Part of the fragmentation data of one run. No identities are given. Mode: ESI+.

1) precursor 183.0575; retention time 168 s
{"mass_to_charge": [85.0152, 138.0145, 139.0342, 156.0090, 156.0577, 157.0629, 158.9930, 159.8899, 161.0189, 183.0582],
 "y": [490, 275, 310, 258, 10000, 723, 318, 1119, 370, 4243]}

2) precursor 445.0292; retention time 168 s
{"mass_to_charge": [136.0052, 155.0009, 217.0260, 229.0419, 235.0282, 245.0084, 263.0098, 286.0350, 383.0434, 399.0107],
 "y": [10000, 1685, 1887, 5913, 5005, 2026, 1860, 1310, 6099, 3284]}

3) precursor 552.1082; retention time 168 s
{"mass_to_charge": [86.0475, 183.0564, 211.0399, 229.0424, 230.0439, 324.0703, 326.0495, 342.0720, 439.0819, 552.1080],
 "y": [1187, 1842, 3813, 10000, 1462, 2708, 1554, 1412, 687, 9824]}

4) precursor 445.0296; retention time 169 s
{"mass_to_charge": [136.0053, 155.0041, 217.0256, 229.0419, 235.0283, 245.0100, 263.0109, 383.0440, 384.0488, 399.0103],
 "y": [10000, 1704, 1686, 4856, 5493, 2308, 2505, 6045, 1179, 3494]}

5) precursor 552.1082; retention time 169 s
{"mass_to_charge": [86.0468, 183.0582, 211.0395, 229.0422, 230.0446, 324.0693, 326.0486, 342.0716, 550.5014, 552.1080],
 "y": [2472, 2213, 3899, 10000, 1720, 2284, 2325, 1392, 1409, 9106]}

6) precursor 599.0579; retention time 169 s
{"mass_to_charge": [86.0472, 120.0175, 169.0486, 217.0261, 245.0083, 263.0115, 296.0493, 339.9628, 360.0153, 458.9823],
 "y": [2030, 1135, 1481, 1151, 1098, 4204, 1121, 1053, 10000, 1045]}

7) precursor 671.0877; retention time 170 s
{"mass_to_charge": [217.0257, 229.0357, 263.0146, 264.0113, 360.0185, 361.0184, 376.0425, 473.0450, 474.0535, 671.0853],
 "y": [853, 1025, 2488, 839, 6006, 1677, 917, 10000, 2394, 1735]}

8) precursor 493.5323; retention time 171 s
{"mass_to_charge": [116.0087, 120.0159, 229.0407, 252.9933, 260.9950, 263.0060, 337.0611, 484.0537, 491.0164, 491.0347],
 "y": [10000, 2388, 4082, 2111, 2007, 3945, 3704, 2007, 2041, 2111]}

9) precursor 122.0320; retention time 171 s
{"mass_to_charge": [79.0080, 100.8856, 105.0123, 106.0148, 122.0316],
 "y": [1181, 293, 10000, 551, 1492]}

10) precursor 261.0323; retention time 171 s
{"mass_to_charge": [86.0469, 113.9733, 120.0183, 121.0216, 147.9956, 172.9219, 216.0276, 233.0490, 234.0627, 261.0323],
 "y": [2257, 1416, 6284, 1549, 1637, 1681, 1681, 2124, 1770, 10000]}

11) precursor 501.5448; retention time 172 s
{"mass_to_charge": [86.0473, 136.0057, 155.0029, 185.0716, 213.0552, 217.0260, 229.0422, 245.0090, 383.0438, 399.0065],
 "y": [5293, 5601, 2539, 7202, 7529, 1830, 10000, 1808, 8716, 3159]}

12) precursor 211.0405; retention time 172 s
{"mass_to_charge": [86.0477, 98.0026, 110.0123, 114.0329, 138.0573, 155.0751, 156.0773, 183.0428, 186.8846, 211.0420],
 "y": [812, 1360, 625, 422, 625, 875, 438, 516, 516, 10000]}

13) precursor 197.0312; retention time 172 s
{"mass_to_charge": [122.9368, 124.0473, 132.9068, 138.9382, 153.9938, 154.9862, 172.8971, 178.9123, 180.0351, 197.0313],
 "y": [601, 1760, 429, 493, 2468, 580, 580, 451, 708, 10000]}

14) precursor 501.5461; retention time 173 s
{"mass_to_charge": [86.0473, 120.0168, 136.0048, 185.0735, 213.0542, 217.0281, 229.0429, 263.0108, 383.0437, 399.0235],
 "y": [4526, 2913, 2849, 4495, 2405, 2563, 10000, 2279, 3923, 2373]}

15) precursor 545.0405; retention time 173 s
{"mass_to_charge": [86.0463, 120.0143, 136.0060, 173.0473, 201.0223, 217.0257, 229.0441, 300.0450, 342.0154, 383.0410],
 "y": [2145, 1848, 3003, 4060, 3499, 1881, 10000, 3301, 1815, 5049]}

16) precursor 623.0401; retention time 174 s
{"mass_to_charge": [211.9998, 229.0442, 247.8127, 281.0081, 308.9955, 360.0238, 440.0417, 441.0526, 606.0266, 623.0338],
 "y": [4485, 10000, 1664, 2134, 3525, 1808, 1465, 1537, 2152, 1465]}

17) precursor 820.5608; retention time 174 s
{"mass_to_charge": [86.0466, 200.0417, 228.0227, 263.0113, 360.0191, 361.0181, 707.0569, 707.5534, 708.0510, 708.5585],
 "y": [1077, 2390, 1752, 4214, 10000, 2332, 5859, 6377, 2367, 900]}

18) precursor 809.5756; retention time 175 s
{"mass_to_charge": [183.0620, 200.0407, 228.0217, 263.0111, 264.0176, 360.0187, 361.0206, 362.0214, 459.0388, 537.0449],
 "y": [287, 404, 338, 1774, 265, 10000, 2549, 387, 477, 290]}

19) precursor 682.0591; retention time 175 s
{"mass_to_charge": [173.0386, 183.0578, 197.0295, 215.0351, 263.0103, 340.0028, 360.0169, 361.0199, 545.5377, 653.0519],
 "y": [1544, 1790, 3020, 1700, 3804, 2305, 10000, 3401, 1588, 3042]}

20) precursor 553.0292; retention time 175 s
{"mass_to_charge": [86.0466, 183.0619, 200.0416, 211.0401, 228.0202, 229.0399, 244.9946, 326.0496, 360.0266, 477.0193],
 "y": [6323, 3242, 10000, 2925, 2568, 2688, 2847, 7393, 3716, 2847]}

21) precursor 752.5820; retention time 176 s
{"mass_to_charge": [167.0379, 169.0486, 183.0653, 263.0109, 344.0154, 360.0171, 361.0173, 409.0504, 523.5667, 638.0392],
 "y": [687, 707, 839, 3445, 737, 10000, 1595, 748, 1262, 828]}

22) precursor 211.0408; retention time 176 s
{"mass_to_charge": [83.0099, 84.0333, 86.0458, 87.0509, 98.0060, 149.8647, 153.9988, 164.0208, 183.0570, 211.0410],
 "y": [458, 322, 1163, 309, 1213, 359, 866, 322, 619, 10000]}

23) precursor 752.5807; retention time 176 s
{"mass_to_charge": [86.0444, 183.0591, 195.0126, 211.0370, 263.0097, 264.0139, 360.0196, 361.0229, 573.5798, 751.0034],
 "y": [787, 840, 691, 901, 2318, 945, 10000, 2581, 604, 674]}

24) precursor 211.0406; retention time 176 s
{"mass_to_charge": [86.0482, 98.0084, 113.0037, 114.0295, 134.0078, 140.0718, 155.0764, 176.9679, 205.9384, 211.0424],
 "y": [2549, 1274, 686, 1699, 915, 980, 588, 948, 654, 10000]}

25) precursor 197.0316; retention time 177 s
{"mass_to_charge": [79.9063, 98.0048, 109.0443, 141.0497, 143.0721, 153.9972, 169.0477, 169.0962, 191.9206, 197.0311],
 "y": [356, 1333, 555, 578, 555, 3044, 1888, 467, 378, 10000]}

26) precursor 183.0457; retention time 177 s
{"mass_to_charge": [85.0152, 97.9114, 138.9999, 155.0489, 156.0510, 159.8933, 161.8969, 167.0267, 177.8910, 183.0452],
 "y": [1081, 1081, 1216, 1396, 1532, 2478, 1487, 1351, 2252, 10000]}

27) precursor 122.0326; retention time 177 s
{"mass_to_charge": [79.0085, 80.0101, 93.0163, 105.0138, 106.0139, 109.9537, 122.0316],
 "y": [744, 386, 317, 10000, 1130, 427, 1556]}

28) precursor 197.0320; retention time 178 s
{"mass_to_charge": [82.0175, 108.0219, 115.8991, 141.0679, 150.0451, 153.0054, 153.9930, 169.0504, 175.9240, 197.0319],
 "y": [710, 710, 1042, 1287, 710, 998, 687, 2727, 732, 10000]}

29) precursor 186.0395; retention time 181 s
{"mass_to_charge": [105.0093, 106.9935, 114.0364, 145.0304, 163.0326, 164.0403, 164.9440, 167.0575, 181.0341, 184.0224],
 "y": [1151, 1984, 1230, 1984, 10000, 1349, 912, 912, 2024, 1151]}

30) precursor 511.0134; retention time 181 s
{"mass_to_charge": [116.0121, 129.9995, 131.0037, 227.0074, 229.0423, 254.9890, 255.9976, 282.9727, 283.9738, 379.9704],
 "y": [1168, 3267, 795, 7041, 1827, 10000, 2385, 5635, 1270, 1151]}

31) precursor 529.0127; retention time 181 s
{"mass_to_charge": [129.9985, 227.0103, 229.0413, 254.9895, 255.9908, 261.9203, 282.9729, 283.9727, 318.8934, 379.9794],
 "y": [6357, 8149, 2129, 10000, 1932, 1177, 5352, 2045, 1149, 2969]}

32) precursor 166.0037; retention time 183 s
{"mass_to_charge": [82.9787, 84.9120, 102.9156, 107.0163, 107.9830, 116.9072, 120.0186, 131.9781, 143.9242, 144.9219],
 "y": [1331, 3269, 1216, 1293, 1368, 1483, 10000, 1179, 1216, 1141]}

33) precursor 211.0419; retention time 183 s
{"mass_to_charge": [86.0473, 108.0338, 137.9582, 150.9202, 153.9974, 162.9647, 176.9422, 183.0595, 206.9497, 211.0420],
 "y": [1155, 394, 448, 394, 1141, 340, 394, 666, 489, 10000]}

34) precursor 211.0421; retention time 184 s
{"mass_to_charge": [84.9103, 86.0516, 100.0220, 108.9744, 114.0319, 115.9811, 147.9703, 183.0622, 187.0430, 211.0420],
 "y": [332, 1742, 306, 332, 479, 306, 425, 811, 332, 10000]}

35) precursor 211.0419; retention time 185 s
{"mass_to_charge": [80.9655, 86.0468, 114.0288, 138.0585, 154.0031, 155.0013, 155.0867, 183.0149, 183.0589, 211.0421],
 "y": [454, 749, 562, 1003, 815, 454, 575, 414, 2539, 10000]}

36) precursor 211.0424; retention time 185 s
{"mass_to_charge": [82.0200, 86.0488, 98.0048, 113.9610, 114.0362, 138.0555, 176.0012, 183.0613, 206.9659, 211.0426],
 "y": [244, 470, 461, 216, 630, 498, 254, 1382, 273, 10000]}

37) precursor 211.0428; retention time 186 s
{"mass_to_charge": [84.9120, 86.0485, 98.0056, 114.0318, 121.0126, 138.0595, 152.9568, 153.9965, 174.9957, 211.0421],
 "y": [695, 403, 1054, 841, 359, 639, 392, 695, 527, 10000]}

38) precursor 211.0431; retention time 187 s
{"mass_to_charge": [86.0497, 98.0051, 110.0039, 114.0344, 138.0556, 153.9988, 161.9286, 183.0678, 197.0354, 211.0448],
 "y": [1301, 558, 483, 836, 483, 539, 502, 1190, 520, 10000]}

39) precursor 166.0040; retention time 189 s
{"mass_to_charge": [84.9103, 102.9152, 110.0141, 120.0201, 132.9677, 133.9005, 139.0589, 142.9881, 156.8691, 166.0009],
 "y": [2583, 972, 695, 10000, 1000, 695, 972, 1028, 722, 2167]}

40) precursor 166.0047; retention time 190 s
{"mass_to_charge": [81.9724, 84.9109, 107.0014, 120.0185, 138.0485, 139.0470, 151.9793, 161.2024, 161.9262, 166.0016],
 "y": [909, 3071, 1223, 10000, 878, 1160, 784, 1129, 1599, 1379]}

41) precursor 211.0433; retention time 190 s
{"mass_to_charge": [84.9138, 86.0482, 110.0145, 154.0047, 166.0424, 171.9482, 177.9602, 183.0608, 194.0284, 211.0441],
 "y": [452, 1190, 587, 497, 753, 482, 482, 1431, 437, 10000]}

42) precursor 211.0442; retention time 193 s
{"mass_to_charge": [86.0476, 98.0070, 110.0165, 114.0366, 117.9390, 131.8622, 161.9279, 183.0609, 208.9494, 211.0430],
 "y": [1606, 502, 493, 328, 283, 328, 328, 484, 319, 10000]}

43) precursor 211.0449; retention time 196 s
{"mass_to_charge": [86.0510, 87.0540, 114.0336, 127.0234, 129.9842, 140.0052, 163.0256, 182.9095, 183.0563, 211.0443],
 "y": [1381, 616, 786, 594, 637, 764, 849, 955, 594, 10000]}

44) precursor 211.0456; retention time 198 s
{"mass_to_charge": [86.0484, 98.0046, 113.0041, 114.0294, 132.9158, 138.0594, 152.9885, 183.0612, 184.0600, 211.0479],
 "y": [2194, 350, 457, 1063, 337, 337, 444, 606, 444, 10000]}

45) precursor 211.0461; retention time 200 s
{"mass_to_charge": [86.0495, 98.0082, 139.0687, 144.0447, 154.0006, 157.9171, 168.0530, 183.0624, 189.0359, 211.0477],
 "y": [2025, 1025, 750, 800, 725, 825, 725, 1075, 750, 10000]}

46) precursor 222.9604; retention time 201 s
{"mass_to_charge": [102.9119, 141.9494, 152.9113, 197.8908, 200.9164, 203.9687, 207.9351, 208.9136, 210.9078, 222.9635],
 "y": [2627, 2727, 2627, 3535, 3030, 2627, 3838, 3940, 3030, 10000]}

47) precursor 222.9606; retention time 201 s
{"mass_to_charge": [115.9783, 145.9742, 148.0105, 159.8922, 182.8805, 190.0013, 206.9341, 208.9168, 218.9163, 222.9608],
 "y": [7002, 4167, 3999, 10000, 3999, 3999, 6665, 6333, 4333, 5332]}

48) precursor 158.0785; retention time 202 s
{"mass_to_charge": [74.8869, 102.0460, 129.0346, 133.9159, 136.9722, 140.9622, 148.8975, 151.9067, 158.0782],
 "y": [1285, 784, 502, 847, 1003, 941, 721, 690, 10000]}

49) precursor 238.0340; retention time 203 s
{"mass_to_charge": [107.0277, 119.0296, 136.0453, 137.0271, 173.9702, 174.9281, 178.0386, 179.0460, 183.0197, 238.0310],
 "y": [651, 743, 1654, 948, 576, 613, 6021, 892, 558, 10000]}

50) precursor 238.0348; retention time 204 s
{"mass_to_charge": [109.0026, 120.0179, 148.0019, 152.8849, 161.9229, 178.0405, 179.0445, 203.0050, 211.9144, 238.0350],
 "y": [1282, 1581, 3035, 1239, 1495, 5430, 1923, 1324, 1282, 10000]}

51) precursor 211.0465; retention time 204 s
{"mass_to_charge": [86.0499, 98.0103, 112.9750, 136.9921, 138.0616, 141.0027, 152.9159, 153.9894, 183.0612, 211.0477],
 "y": [1251, 538, 450, 350, 1127, 400, 388, 400, 801, 10000]}

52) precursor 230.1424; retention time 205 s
{"mass_to_charge": [126.0380, 126.9752, 158.9376, 181.0145, 182.0213, 185.0555, 187.9411, 211.0605, 212.1394, 230.1429],
 "y": [403, 325, 310, 371, 959, 604, 371, 356, 805, 10000]}

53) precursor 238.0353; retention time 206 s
{"mass_to_charge": [109.0053, 110.0139, 130.9346, 136.0430, 148.0065, 178.0384, 179.0423, 197.0369, 206.9229, 238.0377],
 "y": [1759, 757, 802, 1069, 1292, 8062, 1225, 824, 779, 10000]}

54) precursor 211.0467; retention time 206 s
{"mass_to_charge": [86.0510, 87.0395, 138.0569, 154.0004, 155.0859, 164.0109, 174.9976, 183.0782, 201.9790, 211.0465],
 "y": [1685, 526, 773, 834, 1051, 495, 510, 757, 479, 10000]}

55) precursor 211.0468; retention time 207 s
{"mass_to_charge": [86.0499, 98.0091, 114.0474, 166.9411, 172.9814, 183.0639, 184.9388, 192.0013, 194.0318, 211.0467],
 "y": [2065, 695, 603, 603, 640, 1060, 585, 530, 1024, 10000]}

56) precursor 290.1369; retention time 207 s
{"mass_to_charge": [80.9013, 88.0294, 145.9874, 158.8575, 179.9948, 180.9137, 200.9506, 212.9853, 242.1382, 290.1409],
 "y": [1757, 1147, 1255, 1183, 1542, 1183, 1147, 1255, 2079, 10000]}

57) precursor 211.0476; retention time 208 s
{"mass_to_charge": [85.9832, 86.0498, 128.9225, 138.0633, 145.9200, 155.0822, 177.9322, 183.0634, 209.0166, 211.0465],
 "y": [451, 2391, 503, 1092, 503, 1022, 451, 468, 555, 10000]}

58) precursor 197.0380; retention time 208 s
{"mass_to_charge": [81.9810, 98.0076, 99.0148, 117.8789, 125.0507, 153.9997, 168.0920, 169.0554, 173.0417, 197.0378],
 "y": [720, 885, 720, 885, 638, 1008, 699, 1831, 699, 10000]}

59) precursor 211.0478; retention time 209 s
{"mass_to_charge": [84.0352, 86.0513, 110.0032, 111.0063, 127.0269, 148.9875, 153.9981, 169.8848, 183.0602, 211.0496],
 "y": [499, 2451, 477, 521, 564, 542, 1736, 477, 607, 10000]}

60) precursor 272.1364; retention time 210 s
{"mass_to_charge": [103.0440, 170.9520, 186.9105, 210.9823, 211.0514, 226.9494, 230.0443, 236.9174, 254.1346, 255.1416],
 "y": [1760, 1831, 1831, 1760, 3450, 2747, 2113, 2324, 10000, 3804]}

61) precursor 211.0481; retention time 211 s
{"mass_to_charge": [86.0504, 86.9280, 98.0069, 150.8841, 152.8599, 154.0007, 165.0306, 183.0601, 200.9788, 211.0478],
 "y": [2172, 594, 901, 512, 717, 1537, 512, 861, 451, 10000]}

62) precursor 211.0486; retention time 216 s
{"mass_to_charge": [86.0482, 94.9993, 98.0076, 121.0235, 125.9286, 138.0611, 155.0089, 166.0485, 183.0645, 211.0488],
 "y": [1204, 298, 433, 568, 568, 1055, 325, 474, 379, 10000]}

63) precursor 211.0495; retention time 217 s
{"mass_to_charge": [83.0001, 86.0508, 98.0088, 101.0292, 114.0355, 153.9953, 155.0847, 167.0724, 183.0608, 211.0474],
 "y": [406, 1866, 1396, 584, 1428, 633, 665, 422, 536, 10000]}

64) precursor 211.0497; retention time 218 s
{"mass_to_charge": [86.0524, 98.0129, 114.0309, 138.0581, 147.9814, 153.9176, 154.0000, 181.8243, 183.0645, 211.0476],
 "y": [1351, 775, 457, 616, 596, 735, 1034, 557, 1432, 10000]}

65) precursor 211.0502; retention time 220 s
{"mass_to_charge": [86.0514, 97.0173, 114.0311, 144.8917, 163.9117, 177.0111, 182.9366, 183.0682, 205.9413, 211.0498],
 "y": [475, 622, 1060, 567, 457, 475, 512, 1261, 457, 10000]}

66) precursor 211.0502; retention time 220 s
{"mass_to_charge": [86.0530, 98.0103, 116.9325, 125.0159, 149.0688, 154.0007, 166.0135, 179.9994, 183.0698, 211.0487],
 "y": [2554, 456, 693, 511, 785, 620, 493, 657, 602, 10000]}

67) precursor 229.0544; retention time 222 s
{"mass_to_charge": [125.0099, 149.1717, 174.8209, 180.9247, 181.0076, 185.9040, 204.9002, 206.9418, 217.9720, 229.0555],
 "y": [1226, 1302, 920, 920, 1417, 1073, 920, 1342, 1073, 10000]}

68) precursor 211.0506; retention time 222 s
{"mass_to_charge": [86.0515, 98.0097, 100.9276, 131.9355, 154.0042, 183.0654, 187.9743, 188.9184, 202.0082, 211.0500],
 "y": [3911, 810, 838, 810, 922, 1061, 726, 922, 866, 10000]}

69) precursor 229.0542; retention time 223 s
{"mass_to_charge": [83.9992, 86.0524, 87.0189, 124.0188, 152.0097, 160.9390, 181.0179, 186.8593, 192.0977, 229.0546],
 "y": [467, 483, 467, 644, 386, 306, 1433, 419, 322, 10000]}

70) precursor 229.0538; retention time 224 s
{"mass_to_charge": [86.0522, 96.0410, 111.0208, 125.0102, 128.9895, 153.8855, 168.9875, 181.0171, 206.9933, 229.0522],
 "y": [1093, 997, 836, 1158, 1093, 964, 1061, 1415, 933, 10000]}

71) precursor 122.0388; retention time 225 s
{"mass_to_charge": [79.0119, 80.0157, 95.9962, 103.0011, 105.0188, 106.0211, 111.9627, 111.9835, 122.0392],
 "y": [233, 233, 221, 1043, 10000, 920, 282, 307, 1154]}

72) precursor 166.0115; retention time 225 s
{"mass_to_charge": [84.9136, 120.0235, 121.0270, 125.9273, 133.9065, 137.9805, 148.9950, 153.9519, 153.9931, 161.9234],
 "y": [3813, 10000, 1012, 1713, 1050, 1168, 2062, 1089, 1245, 1129]}

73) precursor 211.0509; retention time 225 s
{"mass_to_charge": [86.0517, 98.0104, 114.0371, 137.0067, 138.0626, 152.9916, 154.0122, 155.0847, 183.0664, 211.0511],
 "y": [2496, 620, 484, 484, 696, 408, 983, 681, 1498, 10000]}

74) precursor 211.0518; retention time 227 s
{"mass_to_charge": [86.0495, 98.0204, 124.9418, 138.0646, 154.0032, 155.0839, 169.0077, 183.0683, 184.0867, 211.0525],
 "y": [520, 331, 272, 284, 1028, 260, 378, 745, 284, 10000]}

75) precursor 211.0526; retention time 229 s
{"mass_to_charge": [86.0521, 98.0124, 114.0206, 114.0347, 127.0715, 152.0538, 176.9303, 186.9078, 206.9960, 211.0533],
 "y": [1031, 1060, 401, 401, 458, 530, 544, 487, 373, 10000]}

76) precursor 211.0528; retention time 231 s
{"mass_to_charge": [86.0529, 98.0464, 99.0130, 111.0049, 113.0197, 154.0057, 166.0470, 183.0758, 186.9924, 211.0543],
 "y": [2920, 736, 736, 736, 660, 660, 685, 1853, 1244, 10000]}

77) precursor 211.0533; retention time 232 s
{"mass_to_charge": [86.0544, 87.0579, 134.9473, 154.0018, 168.8825, 171.0652, 183.0678, 190.9335, 196.9328, 211.0532],
 "y": [1298, 371, 291, 362, 335, 318, 309, 362, 291, 10000]}

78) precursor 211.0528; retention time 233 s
{"mass_to_charge": [86.0163, 86.0515, 114.9702, 146.9330, 154.0046, 161.9349, 193.0999, 194.9206, 207.9562, 211.0525],
 "y": [767, 1163, 628, 558, 1024, 581, 651, 767, 605, 10000]}

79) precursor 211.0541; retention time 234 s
{"mass_to_charge": [86.0527, 98.0150, 114.0384, 138.0689, 155.0077, 155.0847, 184.0734, 185.1049, 201.0196, 211.0546],
 "y": [2094, 979, 392, 422, 437, 406, 542, 617, 422, 10000]}

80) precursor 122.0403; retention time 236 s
{"mass_to_charge": [76.9969, 79.0212, 84.9177, 103.0049, 105.0203, 106.0219, 113.9052, 122.0404],
 "y": [1166, 726, 363, 937, 10000, 822, 516, 1453]}

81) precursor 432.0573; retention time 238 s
{"mass_to_charge": [90.9972, 107.0385, 119.0288, 134.9959, 135.0183, 197.0392, 281.0232, 314.1947, 364.2960, 386.9400],
 "y": [1531, 3110, 9951, 1770, 10000, 1531, 2393, 1578, 1770, 1818]}

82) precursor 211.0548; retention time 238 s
{"mass_to_charge": [86.0525, 98.0122, 114.0357, 125.9281, 154.0058, 165.9427, 166.0474, 168.0599, 183.0796, 211.0564],
 "y": [1015, 1218, 554, 517, 517, 922, 572, 609, 646, 10000]}

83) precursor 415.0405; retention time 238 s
{"mass_to_charge": [91.0093, 105.0123, 107.0379, 119.0310, 120.0332, 135.0224, 143.0182, 199.9103, 247.8928, 385.9315],
 "y": [297, 399, 548, 10000, 1328, 1049, 371, 325, 316, 297]}

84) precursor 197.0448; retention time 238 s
{"mass_to_charge": [95.0433, 98.0067, 113.0202, 124.0566, 133.9094, 154.0070, 154.9060, 169.0641, 171.8902, 197.0442],
 "y": [563, 676, 986, 3098, 563, 1859, 563, 2844, 789, 10000]}

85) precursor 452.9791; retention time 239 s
{"mass_to_charge": [136.0034, 178.9242, 194.8762, 276.9561, 355.4257, 359.1006, 371.8387, 386.8703, 418.8559, 452.9790],
 "y": [1010, 1451, 1294, 1199, 757, 757, 1010, 883, 789, 10000]}

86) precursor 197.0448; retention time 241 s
{"mass_to_charge": [83.0066, 84.9146, 98.0125, 109.0268, 124.0566, 156.9180, 169.0589, 172.9799, 183.9214, 197.0451],
 "y": [598, 416, 598, 545, 1403, 1195, 2494, 623, 831, 10000]}

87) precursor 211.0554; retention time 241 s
{"mass_to_charge": [84.9968, 86.0576, 98.0123, 109.0492, 140.0816, 153.0594, 154.0047, 183.0700, 192.0124, 211.0547],
 "y": [252, 1133, 1061, 486, 450, 432, 414, 737, 342, 10000]}

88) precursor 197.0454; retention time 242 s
{"mass_to_charge": [98.0149, 120.0261, 124.0485, 141.0759, 158.8869, 167.9975, 169.0620, 172.9464, 182.0076, 197.0467],
 "y": [604, 290, 386, 350, 423, 314, 1353, 362, 326, 10000]}

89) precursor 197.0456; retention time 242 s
{"mass_to_charge": [98.0151, 100.0291, 124.0571, 141.0746, 152.0510, 154.8672, 178.9169, 180.0274, 181.0066, 197.0459],
 "y": [2217, 919, 2189, 1298, 892, 676, 622, 865, 730, 10000]}

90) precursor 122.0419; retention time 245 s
{"mass_to_charge": [79.0143, 90.9018, 103.0024, 105.0205, 106.0250, 108.9105, 108.9883, 117.9045, 122.0414],
 "y": [1453, 309, 572, 10000, 340, 417, 510, 572, 3462]}

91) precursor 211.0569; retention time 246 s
{"mass_to_charge": [86.0553, 98.0108, 98.0531, 100.9471, 114.0407, 129.9937, 138.0677, 183.0683, 189.0061, 211.0554],
 "y": [1599, 1151, 789, 618, 597, 533, 1066, 1002, 555, 10000]}

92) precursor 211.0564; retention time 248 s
{"mass_to_charge": [81.9186, 86.0553, 114.0372, 138.0662, 150.8366, 163.9338, 183.0768, 184.9243, 195.0191, 211.0567],
 "y": [294, 1722, 458, 469, 294, 284, 589, 273, 338, 10000]}

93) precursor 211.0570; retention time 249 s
{"mass_to_charge": [86.0512, 98.0123, 99.0134, 114.0403, 138.0650, 167.0773, 168.0655, 183.0816, 195.0599, 211.0561],
 "y": [841, 1066, 748, 1140, 617, 804, 505, 505, 598, 10000]}

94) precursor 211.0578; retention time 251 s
{"mass_to_charge": [86.0556, 86.0817, 86.9145, 127.0296, 145.9418, 154.9353, 171.8972, 183.0731, 186.8394, 211.0576],
 "y": [1237, 339, 458, 831, 373, 339, 356, 508, 390, 10000]}

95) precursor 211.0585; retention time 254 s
{"mass_to_charge": [86.0552, 87.0576, 98.0597, 99.0190, 118.9540, 125.9270, 138.0683, 176.9019, 183.0802, 211.0576],
 "y": [1127, 916, 704, 751, 822, 657, 1057, 798, 1737, 10000]}

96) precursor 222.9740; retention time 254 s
{"mass_to_charge": [125.9112, 132.9805, 143.9060, 148.9632, 159.9007, 178.9222, 182.0342, 199.0638, 206.9475, 222.9751],
 "y": [5557, 8057, 6113, 10000, 7778, 5000, 6943, 5000, 5835, 5000]}

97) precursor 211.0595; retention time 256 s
{"mass_to_charge": [86.0529, 98.0151, 131.8708, 138.0660, 139.9763, 154.0081, 166.0517, 183.0773, 194.0419, 211.0600],
 "y": [1440, 2457, 565, 706, 847, 876, 678, 1356, 876, 10000]}

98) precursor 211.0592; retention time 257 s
{"mass_to_charge": [86.0539, 98.0153, 138.0707, 139.0725, 154.0090, 165.0638, 168.9853, 183.0823, 184.0752, 211.0599],
 "y": [466, 1191, 1278, 760, 916, 328, 380, 1278, 535, 10000]}

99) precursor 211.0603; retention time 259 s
{"mass_to_charge": [97.9341, 98.0137, 125.9330, 125.9757, 138.0658, 154.0056, 160.9643, 183.0722, 190.9732, 211.0581],
 "y": [766, 1081, 901, 721, 698, 1824, 789, 698, 811, 10000]}

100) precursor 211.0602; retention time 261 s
{"mass_to_charge": [86.0562, 88.9126, 98.0193, 110.0185, 138.0676, 140.0828, 147.8928, 161.8906, 193.9387, 211.0594],
 "y": [4109, 878, 1188, 698, 1137, 672, 1163, 853, 878, 10000]}

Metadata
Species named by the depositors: Homo sapiens
Instrument: maXis
Method: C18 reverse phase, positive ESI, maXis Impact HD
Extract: SPE, 100% methanol elution
Strain: Campylobacter coli JV20
Setting: aerobic
Medium: tryptic soy broth
Material: culture supernatant
Dataset: HMP cultures full set
Accession: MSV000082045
